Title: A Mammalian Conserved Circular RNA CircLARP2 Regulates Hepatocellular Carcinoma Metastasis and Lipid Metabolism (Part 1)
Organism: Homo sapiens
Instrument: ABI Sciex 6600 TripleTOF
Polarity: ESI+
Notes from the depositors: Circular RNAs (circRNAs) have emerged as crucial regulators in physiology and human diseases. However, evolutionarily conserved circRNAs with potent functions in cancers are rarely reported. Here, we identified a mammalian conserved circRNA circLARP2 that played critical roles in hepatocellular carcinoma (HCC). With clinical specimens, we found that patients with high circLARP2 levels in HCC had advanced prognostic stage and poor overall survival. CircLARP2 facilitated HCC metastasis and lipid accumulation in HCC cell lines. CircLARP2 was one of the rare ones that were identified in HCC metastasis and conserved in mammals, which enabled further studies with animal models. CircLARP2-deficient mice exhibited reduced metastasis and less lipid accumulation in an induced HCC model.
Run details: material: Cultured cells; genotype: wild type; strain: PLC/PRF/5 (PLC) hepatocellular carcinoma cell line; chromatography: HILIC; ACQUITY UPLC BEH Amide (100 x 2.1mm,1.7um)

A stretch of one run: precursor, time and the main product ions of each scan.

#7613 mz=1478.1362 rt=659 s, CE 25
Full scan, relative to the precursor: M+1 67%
    86.097 3
    184.073 100
    718.573 10
    760.584 14
    1478.150 4

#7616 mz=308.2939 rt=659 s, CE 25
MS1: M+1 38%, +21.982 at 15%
    308.294 100

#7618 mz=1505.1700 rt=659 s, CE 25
    86.097 3
    184.073 100
    185.077 7
    718.573 5
    719.577 4
    786.599 5
    787.603 6
    1505.169 3

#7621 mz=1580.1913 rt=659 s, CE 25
    86.097 3
    184.073 100
    760.584 3
    786.599 4
    812.618 5
    820.620 6

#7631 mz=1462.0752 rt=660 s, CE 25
    184.073 100
    577.518 39
    603.533 45
    718.573 17
    744.587 9

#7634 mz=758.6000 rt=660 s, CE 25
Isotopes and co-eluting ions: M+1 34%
    86.097 3
    184.073 100
    758.597 4

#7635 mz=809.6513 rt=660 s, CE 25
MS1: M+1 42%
    86.097 4
    184.073 100

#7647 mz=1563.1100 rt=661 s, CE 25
    81.070 4
    86.097 4
    91.054 3
    95.086 4
    109.101 3
    184.073 100
    185.076 11
    186.077 3
    203.179 4
    341.304 22
    342.307 7
    367.319 5
    627.533 57
    628.536 49
    653.549 77
    654.552 73

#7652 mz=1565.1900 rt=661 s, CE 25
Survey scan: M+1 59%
    86.097 3
    184.073 100
    185.076 6
    820.619 6
    821.623 7

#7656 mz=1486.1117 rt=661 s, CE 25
    184.073 100
    341.304 12
    577.518 42
    627.533 42
    718.573 24

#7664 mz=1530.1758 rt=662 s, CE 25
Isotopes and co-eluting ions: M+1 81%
    86.097 3
    184.073 100
    718.573 4
    744.589 6
    786.599 9
    812.615 4
    1530.180 3

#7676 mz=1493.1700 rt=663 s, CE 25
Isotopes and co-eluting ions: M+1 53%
    86.097 4
    184.073 100
    185.076 7
    718.573 5
    719.577 4
    774.599 4
    775.603 5
    1493.170 3

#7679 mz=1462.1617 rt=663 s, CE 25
    86.097 3
    184.073 100
    577.518 4
    603.534 4
    718.573 12
    744.588 11
    1462.156 3

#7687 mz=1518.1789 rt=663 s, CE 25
    86.097 4
    184.073 100
    744.589 9
    774.599 11

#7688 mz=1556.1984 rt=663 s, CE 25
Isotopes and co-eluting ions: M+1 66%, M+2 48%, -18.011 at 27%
    86.097 4
    184.073 100
    744.589 9
    812.615 11

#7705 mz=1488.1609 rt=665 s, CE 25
    184.073 100
    603.534 4
    744.588 25
    1488.170 4

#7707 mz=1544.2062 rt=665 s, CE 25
    86.097 4
    184.073 100
    744.589 7
    770.604 3
    774.599 3
    800.615 8
    1544.197 4

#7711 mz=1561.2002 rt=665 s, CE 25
    86.097 5
    184.073 100
    185.076 8
    774.600 4
    775.603 4
    786.599 4
    787.602 4
    1561.197 4

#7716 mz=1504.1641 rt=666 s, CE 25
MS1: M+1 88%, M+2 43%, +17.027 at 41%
    86.097 4
    184.073 100
    744.588 10
    760.583 10
    1504.167 3

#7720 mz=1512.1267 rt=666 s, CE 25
    86.097 6
    146.981 5
    184.073 100
    603.533 10
    627.533 9
    707.497 4
    708.501 6
    709.506 3
    718.573 6
    744.588 9
    766.570 5
    767.573 8
    768.579 7
    794.604 6

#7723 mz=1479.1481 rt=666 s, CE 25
    86.097 3
    184.073 100
    185.076 8
    718.572 4
    719.576 4
    760.583 5
    761.586 4
    1479.154 5

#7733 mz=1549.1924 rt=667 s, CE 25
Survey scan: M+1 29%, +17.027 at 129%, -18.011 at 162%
    86.097 4
    184.073 100
    185.076 7
    774.599 11
    775.602 11
    1549.196 4

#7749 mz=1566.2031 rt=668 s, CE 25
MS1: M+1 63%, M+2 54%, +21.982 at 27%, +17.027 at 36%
    86.097 4
    184.073 100
    185.076 5
    744.589 4
    822.633 8

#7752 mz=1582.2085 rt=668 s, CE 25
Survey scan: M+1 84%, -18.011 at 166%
    86.097 4
    184.073 100
    744.588 3
    770.604 5
    812.615 5
    838.630 4

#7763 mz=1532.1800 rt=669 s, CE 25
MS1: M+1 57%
    86.097 4
    184.073 100
    185.076 4
    720.589 5
    746.602 3
    812.615 3
    1532.192 3

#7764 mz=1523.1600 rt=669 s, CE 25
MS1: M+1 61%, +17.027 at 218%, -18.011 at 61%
    86.097 3
    184.073 100
    185.076 14
    186.077 5
    746.602 6
    747.606 7

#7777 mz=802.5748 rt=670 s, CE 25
    86.097 4
    184.073 100
    185.076 24
    186.077 9
    385.273 4

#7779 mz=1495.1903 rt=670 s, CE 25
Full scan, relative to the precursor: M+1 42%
    86.097 3
    184.073 100
    185.076 9
    720.589 7
    721.592 7
    774.599 4
    775.602 4
    1495.189 5

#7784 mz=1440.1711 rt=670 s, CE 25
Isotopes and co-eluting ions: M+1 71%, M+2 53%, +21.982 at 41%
    86.097 3
    184.073 100
    720.589 23
    1440.170 5

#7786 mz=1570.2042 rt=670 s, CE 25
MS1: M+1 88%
    86.097 4
    184.073 100
    185.076 3
    770.604 8
    800.614 7
    1570.214 3

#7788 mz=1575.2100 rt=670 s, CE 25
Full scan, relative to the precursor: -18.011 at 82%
    86.097 4
    184.073 100
    185.076 6
    774.599 7
    775.602 6
    800.614 7
    801.618 7
    1575.210 5

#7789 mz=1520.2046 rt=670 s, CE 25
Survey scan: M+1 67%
    86.097 3
    184.073 100
    185.076 3
    603.533 4
    746.603 9
    774.599 6
    1520.194 4

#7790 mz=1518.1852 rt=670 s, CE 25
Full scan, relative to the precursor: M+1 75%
    86.097 3
    184.073 100
    185.076 5
    744.588 7
    774.599 8
    1518.191 4

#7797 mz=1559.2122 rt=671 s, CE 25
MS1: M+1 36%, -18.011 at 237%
    86.097 4
    184.073 100
    185.076 8
    746.603 6
    747.607 6
    812.615 3
    813.618 4
    1559.214 4

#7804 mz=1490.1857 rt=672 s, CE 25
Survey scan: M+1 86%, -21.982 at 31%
    86.097 3
    184.073 100
    720.589 3
    744.588 6
    746.604 12
    1490.185 4

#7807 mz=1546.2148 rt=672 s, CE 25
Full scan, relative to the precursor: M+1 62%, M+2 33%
    86.097 3
    184.073 100
    185.076 3
    746.604 11
    800.614 7
    1546.208 4

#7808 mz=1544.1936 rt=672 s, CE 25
    86.097 4
    184.073 100
    744.588 4
    770.604 5
    774.599 5
    800.615 5

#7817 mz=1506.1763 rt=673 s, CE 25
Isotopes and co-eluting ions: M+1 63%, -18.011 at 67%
    86.097 3
    184.073 100
    746.604 10
    760.584 6
    1506.180 3

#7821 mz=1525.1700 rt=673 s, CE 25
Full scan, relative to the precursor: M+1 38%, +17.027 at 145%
    86.097 4
    184.073 100
    185.076 16
    186.077 7
    746.605 5
    747.607 9
    748.613 7
    749.618 3

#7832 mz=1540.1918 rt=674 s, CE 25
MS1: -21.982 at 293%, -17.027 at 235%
    86.097 4
    184.073 100
    746.604 7
    770.604 8
    794.603 5

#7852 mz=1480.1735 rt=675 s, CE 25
    86.097 3
    184.073 100
    185.077 6
    720.588 6
    746.604 4
    747.608 4
    760.584 3
    1480.172 4

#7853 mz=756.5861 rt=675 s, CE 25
    81.070 4
    86.097 4
    93.070 4
    95.086 6
    109.101 3
    121.101 3
    184.073 100
    191.179 3
    327.289 11
    341.304 34
    615.533 82
    756.596 6

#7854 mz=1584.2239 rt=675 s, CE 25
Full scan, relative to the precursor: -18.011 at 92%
    86.097 4
    184.073 100
    746.604 11
    838.631 6
    1584.226 3

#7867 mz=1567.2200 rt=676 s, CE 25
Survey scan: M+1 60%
    86.097 5
    184.073 100
    185.077 6
    746.604 6
    747.607 5
    820.622 3
    821.627 3
    1567.218 3

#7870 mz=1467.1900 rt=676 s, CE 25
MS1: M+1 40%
    86.097 3
    184.073 100
    185.076 7
    720.589 6
    721.592 6
    746.604 6
    747.608 6
    1467.189 4

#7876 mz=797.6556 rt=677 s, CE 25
    86.097 4
    184.073 100
    185.076 10

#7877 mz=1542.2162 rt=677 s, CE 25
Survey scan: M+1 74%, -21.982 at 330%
    86.097 5
    184.073 100
    746.604 8
    772.619 4
    796.617 8
    1542.216 4

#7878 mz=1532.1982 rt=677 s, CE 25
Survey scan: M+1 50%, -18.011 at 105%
    86.097 4
    184.073 100
    746.604 10
    786.599 6
    1532.196 3

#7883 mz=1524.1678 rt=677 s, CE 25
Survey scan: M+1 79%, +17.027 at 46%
    86.097 5
    184.073 100
    185.077 5
    746.604 18
    747.607 3

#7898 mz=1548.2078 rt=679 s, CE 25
    86.097 4
    184.073 100
    185.076 11
    746.604 4
    747.607 6
    748.610 3
    801.618 3
    1548.218 4

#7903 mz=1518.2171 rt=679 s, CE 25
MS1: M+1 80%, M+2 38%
    86.097 4
    184.073 100
    746.604 11
    772.620 11
    1518.216 4

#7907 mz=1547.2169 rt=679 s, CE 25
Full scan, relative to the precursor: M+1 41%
    86.097 4
    184.073 100
    185.076 8
    746.604 6
    747.608 5
    801.619 3
    1547.221 3

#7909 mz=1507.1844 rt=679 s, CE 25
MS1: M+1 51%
    86.097 3
    184.073 100
    185.076 7
    746.604 8
    747.607 7
    760.585 4
    761.587 4
    1507.186 4

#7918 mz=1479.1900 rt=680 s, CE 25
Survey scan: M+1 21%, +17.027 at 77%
    86.097 3
    184.073 100
    185.076 7
    732.588 4
    733.591 4
    746.604 9
    747.607 9
    1479.186 4

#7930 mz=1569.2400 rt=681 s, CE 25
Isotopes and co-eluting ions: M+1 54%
    86.097 4
    184.073 100
    185.076 7
    823.638 3

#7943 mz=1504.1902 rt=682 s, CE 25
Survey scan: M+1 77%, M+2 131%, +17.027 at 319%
    86.097 4
    184.073 100
    198.088 3
    732.588 5
    746.603 4
    772.619 9
    1504.194 4

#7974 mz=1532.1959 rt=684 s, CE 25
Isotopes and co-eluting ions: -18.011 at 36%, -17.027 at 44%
    86.097 4
    184.073 100
    746.604 5
    760.585 4
    772.620 7
    1532.196 4

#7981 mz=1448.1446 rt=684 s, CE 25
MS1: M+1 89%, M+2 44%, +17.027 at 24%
    184.073 100
    604.537 3
    746.614 21
    772.621 4

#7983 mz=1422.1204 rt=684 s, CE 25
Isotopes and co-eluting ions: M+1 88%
    184.073 100
    578.523 3
    604.537 3
    720.612 4
    746.616 19

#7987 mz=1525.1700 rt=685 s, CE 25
    86.097 6
    146.982 5
    184.073 100
    185.077 7
    746.612 5
    747.614 4
    768.585 3
    822.626 5
    823.632 6

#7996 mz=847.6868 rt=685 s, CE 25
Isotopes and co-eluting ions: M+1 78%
    86.097 4
    184.073 100
    185.076 6

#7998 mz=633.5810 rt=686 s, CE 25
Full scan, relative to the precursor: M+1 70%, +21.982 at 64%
    81.070 13
    83.086 11
    85.102 9
    93.070 2
    95.086 20
    97.101 13
    107.085 2
    109.101 12
    111.117 7
    121.101 4
    123.117 7
    125.131 2
    135.117 4
    137.133 4
    149.131 2
    267.267 3
    293.283 8
    633.574 100

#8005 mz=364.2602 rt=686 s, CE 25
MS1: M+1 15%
    266.284 72
    364.260 100

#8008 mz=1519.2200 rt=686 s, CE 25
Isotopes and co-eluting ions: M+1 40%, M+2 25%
    86.097 3
    184.073 100
    185.077 7
    746.605 5
    747.608 5
    772.620 5
    773.624 6
    1519.216 4

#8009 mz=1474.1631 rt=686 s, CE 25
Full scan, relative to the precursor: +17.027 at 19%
    184.073 100
    339.289 6
    340.292 4
    629.549 14
    630.552 24
    631.556 12
    772.621 20

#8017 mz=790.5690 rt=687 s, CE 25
    86.097 4
    184.073 100
    185.077 20
    186.077 8
    262.252 4
    385.273 9
    406.307 3
    605.549 15

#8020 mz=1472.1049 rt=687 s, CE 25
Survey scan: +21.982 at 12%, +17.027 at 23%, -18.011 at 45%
    184.073 28
    313.273 9
    339.289 22
    364.260 8
    390.275 3
    561.523 3
    629.549 100
    770.598 8

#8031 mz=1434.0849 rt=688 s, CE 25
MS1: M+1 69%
    184.073 11
    313.273 9
    339.289 27
    364.260 9
    390.276 3
    561.523 4
    591.533 100
    732.569 3

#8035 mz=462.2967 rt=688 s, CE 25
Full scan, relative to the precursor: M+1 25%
    97.101 10
    155.010 61
    174.012 8
    176.059 9
    198.052 11
    205.092 8
    213.845 10
    213.868 25
    246.255 8
    265.252 33
    308.295 35
    339.289 13
    349.227 8
    350.712 8
    356.378 9
    419.255 17
    462.297 100

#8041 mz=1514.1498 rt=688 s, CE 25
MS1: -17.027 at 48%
    184.073 100
    812.615 22

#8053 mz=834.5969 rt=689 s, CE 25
    86.097 4
    184.073 100
    651.531 4

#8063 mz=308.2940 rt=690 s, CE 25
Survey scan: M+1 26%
    308.294 100

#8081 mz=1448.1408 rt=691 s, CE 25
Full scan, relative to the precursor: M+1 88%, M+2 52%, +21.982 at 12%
    184.073 100
    604.537 4
    746.614 24

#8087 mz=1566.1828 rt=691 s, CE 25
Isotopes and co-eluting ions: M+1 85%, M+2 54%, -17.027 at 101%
    184.073 100
    185.076 3
    864.646 8
